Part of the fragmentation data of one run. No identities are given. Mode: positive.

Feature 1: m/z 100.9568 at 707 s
60.0440 11
59.0600 100
58.0286 4

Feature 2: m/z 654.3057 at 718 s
654.3031 36
639.2863 9
621.2677 20
579.2578 12
577.2850 18
561.2515 15
553.2458 32
535.2357 11
493.2227 100
475.2128 22

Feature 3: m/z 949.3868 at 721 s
787.3323 12
769.3204 10
759.3364 12
755.3040 7
727.3110 100
710.3062 12
709.2991 11
699.3135 20
575.2645 31
573.2480 17

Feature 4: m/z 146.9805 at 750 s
132.0681 2
123.9641 10
105.9535 16
105.0696 4
79.0539 6
64.9270 100

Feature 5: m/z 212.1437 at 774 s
212.1435 100
197.1185 10
196.1101 11
185.0393 7
124.0755 8
119.9567 11
110.0595 15
88.9525 16
81.0697 9
53.9391 5

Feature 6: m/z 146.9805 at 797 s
123.9639 10
105.9534 15
79.0538 5
64.9269 100

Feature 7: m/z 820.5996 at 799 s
814.5782 8
545.1390 8
495.1837 8
359.2722 7
177.1142 12
159.1857 7
157.2045 5
133.0873 55
131.0708 6
89.0605 100

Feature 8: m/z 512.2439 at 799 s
473.0441 5
318.1154 26
306.1150 8
177.1140 7
139.8484 5
133.0864 45
108.0814 5
89.0599 100

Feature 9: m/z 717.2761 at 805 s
658.2691 17
643.2505 61
630.2792 26
629.2349 16
586.2475 33
585.2448 100
557.2458 20
540.2032 22
539.2018 20
527.1652 31

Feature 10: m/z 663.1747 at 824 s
603.1534 100
575.1578 22
547.1591 6
546.1556 14
531.1304 9
530.1220 21
503.1373 36
502.1295 9
501.1232 8
475.1424 64

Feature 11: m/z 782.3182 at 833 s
782.3290 4
723.2991 6
722.2956 16
633.2717 7
601.2452 14
573.2487 100
573.1458 6
545.2556 4
487.2110 14
184.0728 46

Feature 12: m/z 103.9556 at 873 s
62.9291 100
60.9578 31
60.0809 45
58.0653 30

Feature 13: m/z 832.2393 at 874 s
359.0279 44
355.0694 64
299.0623 100
285.0100 76
281.0518 36
268.9785 27
239.0951 43
225.0434 26
221.0844 43
149.0447 51

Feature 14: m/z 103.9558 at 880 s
62.9292 100
60.9578 30
60.0809 63
58.0652 43

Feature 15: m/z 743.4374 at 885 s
581.3876 7
519.3038 84
465.2197 100
335.2611 7
247.1349 8
243.0871 5
164.9368 4
159.8151 4
95.0869 5
93.0714 6

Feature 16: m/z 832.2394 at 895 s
356.0737 55
355.0713 62
300.0637 53
299.0643 100
285.0116 63
281.0530 50
239.0967 57
221.0858 57
167.0566 41
149.0456 70

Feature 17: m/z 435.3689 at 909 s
177.1119 2
171.1500 5
154.1233 13
151.0962 2
133.0864 31
89.0599 100

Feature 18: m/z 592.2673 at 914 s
592.2671 22
577.2435 7
533.2540 82
532.2453 10
519.2383 20
492.2517 8
491.2437 7
461.2339 8
460.2247 26
459.2177 100

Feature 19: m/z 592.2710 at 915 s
592.2656 25
577.2420 9
533.2535 87
532.2435 13
519.2385 19
517.2218 9
504.2468 12
491.2444 10
460.2240 30
459.2175 100

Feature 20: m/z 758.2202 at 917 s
359.0297 30
344.9765 12
299.0618 47
281.0517 21
239.0942 16
225.0435 18
221.0841 15
184.0733 100
167.0554 15
149.0446 35

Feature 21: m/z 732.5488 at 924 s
538.2842 4
273.8521 4
184.0761 11
177.1145 7
135.9238 4
133.0877 41
89.0607 100
87.0451 14

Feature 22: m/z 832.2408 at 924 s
356.0726 61
355.0715 72
300.0645 51
299.0638 94
285.0117 100
281.0533 49
239.0965 51
225.0443 59
221.0858 79
149.0456 89

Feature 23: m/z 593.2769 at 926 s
567.2930 2
535.2600 100
534.2566 14
533.2541 5
462.2337 7
419.5068 2
278.1425 2
274.9187 2
149.1072 4
75.9699 2

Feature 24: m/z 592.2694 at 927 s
592.2659 19
533.2537 87
532.2435 11
519.2389 21
517.2236 7
492.2465 8
491.2434 8
461.2320 9
460.2263 19
459.2174 100

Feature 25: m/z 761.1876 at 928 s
593.2751 100
550.4907 6
533.2543 77
300.0634 9
299.0621 6
233.1726 5
184.0737 5
133.9086 4
116.0706 5
89.0592 15

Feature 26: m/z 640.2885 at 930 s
597.2708 20
565.2441 11
553.2812 18
537.2491 81
523.2685 12
495.2380 18
493.2576 11
481.2231 11
451.2130 10
423.2178 100

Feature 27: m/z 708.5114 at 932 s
708.5044 14
607.3981 6
551.3367 35
495.2732 100
439.2100 31
383.1455 6

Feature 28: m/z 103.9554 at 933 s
62.9288 44
60.0805 100
59.0728 7
58.0650 26

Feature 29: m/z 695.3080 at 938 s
635.2899 27
608.3026 100
607.2892 19
606.2513 19
593.2793 23
589.2488 28
579.2698 30
535.2737 12
517.2265 13
507.2423 47

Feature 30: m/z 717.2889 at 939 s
630.2888 34
629.2844 23
612.2407 12
607.3015 11
601.2528 15
557.2587 12
133.0876 45
90.0639 13
89.0607 100
87.0446 9

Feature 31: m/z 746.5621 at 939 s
621.4791 7
148.9996 31
134.0909 9
133.0877 45
109.1019 7
95.0865 9
90.0637 13
89.0607 100
87.0449 14

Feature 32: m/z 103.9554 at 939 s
62.9288 39
60.0805 100
59.0727 6
58.0649 26

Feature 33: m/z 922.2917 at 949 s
359.0309 66
355.0723 60
341.0205 26
299.0641 51
285.0121 100
281.0538 22
268.9801 25
225.0448 26
223.0656 13
149.0458 23

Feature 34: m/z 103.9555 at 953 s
62.9289 36
60.0806 100
59.0730 6
58.0650 23

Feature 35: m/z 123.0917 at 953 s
123.0913 100
108.0760 3
108.0679 3
82.0648 30
80.0572 8
80.0491 2
79.0539 4
67.0414 5
55.0541 3
53.0384 2

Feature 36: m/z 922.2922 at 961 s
359.0277 77
355.0691 80
341.0174 29
299.0617 69
285.0096 100
281.0512 28
268.9782 28
225.0428 29
223.0637 16
149.0446 22

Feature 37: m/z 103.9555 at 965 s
62.9287 32
60.0805 100
59.0730 6
58.0649 20

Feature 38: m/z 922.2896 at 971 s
359.0277 75
355.0692 72
341.0175 28
299.0617 63
285.0097 100
281.0515 29
268.9783 29
225.0430 24
223.0638 14
149.0448 24

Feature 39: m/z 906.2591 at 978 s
361.0269 59
360.0289 43
359.0281 99
355.0700 44
299.0623 100
285.0096 70
239.0956 52
225.0431 75
221.0846 58
149.0447 78

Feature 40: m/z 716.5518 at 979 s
573.4874 2
197.1917 2
177.1152 5
133.0877 43
89.0607 100
87.0450 11

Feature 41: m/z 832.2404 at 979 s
359.0281 54
356.0699 44
355.0696 64
300.0621 58
299.0617 100
285.0099 83
239.0949 54
225.0429 52
221.0845 63
149.0444 73

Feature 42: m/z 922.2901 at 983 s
359.0276 78
355.0691 74
341.0175 27
299.0616 63
285.0096 100
281.0512 30
268.9783 28
225.0429 25
223.0638 13
149.0447 25

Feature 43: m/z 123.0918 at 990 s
123.0912 100
108.0760 3
108.0679 2
82.0647 26
80.0572 7
80.0490 2
79.0538 3
67.0413 5
55.0540 4
53.0384 2

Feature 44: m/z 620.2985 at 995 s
620.2985 16
605.2751 10
588.2722 14
561.2850 77
560.2777 11
519.2393 59
487.2166 8
461.2331 9
460.2256 11
459.2175 100

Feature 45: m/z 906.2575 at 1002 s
359.0281 100
355.0696 45
341.0176 32
299.0617 75
285.0100 58
281.0516 33
239.0950 40
225.0429 49
221.0845 53
149.0446 58

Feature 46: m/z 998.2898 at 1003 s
360.0283 39
359.0284 75
356.0702 35
355.0702 58
300.0622 30
299.0623 58
286.0100 35
285.0103 100
268.9787 40
149.0449 31

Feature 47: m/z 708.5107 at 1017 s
708.5054 10
607.4005 6
551.3365 34
495.2731 100
495.1886 3
495.1487 2
439.2104 27
383.1465 5
133.0878 5
89.0607 10

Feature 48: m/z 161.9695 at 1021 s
147.1038 78
146.0958 100
132.0803 42

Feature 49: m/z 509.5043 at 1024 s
299.3076 4
282.3158 2
282.2812 100
281.2970 15
271.2765 8
254.2494 99
253.2652 18
133.0863 2
89.0598 4

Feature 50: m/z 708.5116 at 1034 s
708.5038 7
607.4002 7
551.3367 31
495.2730 100
495.1479 2
439.2101 26
383.1466 6
133.0873 3
89.0606 6

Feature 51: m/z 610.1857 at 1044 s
355.0693 84
310.3103 74
299.0617 53
285.0096 100
282.2792 70
268.9784 26
239.0947 39
221.0843 42
149.0444 40
91.0569 48

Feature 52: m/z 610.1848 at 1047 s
355.0694 91
310.3105 89
299.0617 54
285.0097 90
282.2789 100
268.9783 28
239.0949 34
221.0842 48
149.0445 34
91.0569 53

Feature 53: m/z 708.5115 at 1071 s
607.3998 6
551.3367 35
495.2730 100
495.1888 3
495.1451 2
439.2101 28
383.1466 5

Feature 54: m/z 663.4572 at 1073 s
663.4622 3
551.3268 12
495.2646 100
439.2024 54
383.1400 17
327.0774 4

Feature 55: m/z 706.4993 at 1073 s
607.4001 5
551.3367 32
495.2730 100
495.1882 3
495.1469 2
439.2101 31
383.1467 6

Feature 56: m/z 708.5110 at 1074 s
607.4011 6
551.3376 35
497.2804 3
496.2773 2
495.2737 100
495.1884 3
495.1477 3
439.2106 29
383.1474 6

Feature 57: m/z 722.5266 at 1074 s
722.5178 6
551.3407 41
502.0432 4
495.2762 100
439.2133 30
383.1455 8
365.0068 5
133.0880 9
120.9682 4
89.0613 21

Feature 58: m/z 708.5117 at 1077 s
607.4001 7
551.3368 36
497.2796 3
496.2767 2
495.2730 100
495.1883 3
495.1465 2
439.2102 29
383.1469 6

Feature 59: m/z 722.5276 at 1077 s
607.3990 6
551.3378 41
495.2736 100
439.2115 24
404.4396 5
356.3011 5
353.2507 4
197.1289 5
133.0879 15
89.0608 24

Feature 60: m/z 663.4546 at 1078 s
663.4637 3
551.3273 12
495.2651 100
439.2029 57
383.1405 17
327.0779 4

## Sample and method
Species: Piper nigrum
Run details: method: Orbitrap ID-X, LC-MS/MS
Dataset: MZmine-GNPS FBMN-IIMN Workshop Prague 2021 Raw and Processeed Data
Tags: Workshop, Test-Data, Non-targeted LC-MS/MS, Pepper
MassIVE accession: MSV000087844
